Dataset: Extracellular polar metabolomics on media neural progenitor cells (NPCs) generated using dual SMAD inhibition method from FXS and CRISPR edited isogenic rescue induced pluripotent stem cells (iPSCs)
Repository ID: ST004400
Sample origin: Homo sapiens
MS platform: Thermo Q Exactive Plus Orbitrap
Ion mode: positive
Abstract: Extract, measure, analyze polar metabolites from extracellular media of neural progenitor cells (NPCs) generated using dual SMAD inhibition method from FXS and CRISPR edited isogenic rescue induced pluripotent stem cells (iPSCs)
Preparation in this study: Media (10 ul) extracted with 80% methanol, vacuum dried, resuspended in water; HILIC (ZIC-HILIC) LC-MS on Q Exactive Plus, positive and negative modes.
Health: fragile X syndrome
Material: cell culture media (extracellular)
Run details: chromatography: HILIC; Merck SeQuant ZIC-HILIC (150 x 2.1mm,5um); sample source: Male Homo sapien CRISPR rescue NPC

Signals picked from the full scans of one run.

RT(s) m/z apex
632 253.147 4.7e4
632 206.129 4.4e4
633 220.925 6.5e4
633 180.113 6.4e4
633 150.112 4.7e4
635 176.139 6.2e4
635 147.149 5.1e4
635 116.090 4.6e4
636 140.070 6.0e4
636 215.157 5.1e4
636 133.133 5.0e4
638 204.147 4.6e4
638 256.983 4.2e4
638 292.186 3.9e4
638 168.138 3.6e4
638 202.155 3.3e4
639 188.176 1.4e5
639 105.107 8.1e4
639 312.212 7.3e4
639 255.154 6.8e4
639 195.133 4.9e4
639 179.081 4.8e4
639 163.075 3.6e4
641 311.944 6.5e4
641 163.144 5.1e4
641 351.937 5.0e4
641 222.123 4.9e4
641 147.068 4.4e4
641 174.160 3.8e4
642 158.129 2.6e5
642 298.197 1.1e5
642 122.096 4.5e4
642 149.060 3.3e4
643 142.050 5.0e4
643 208.133 4.5e4
643 175.090 4.5e4
645 214.126 4.2e4
646 118.082 1.1e5
646 224.979 8.7e4
646 97.040 4.9e4
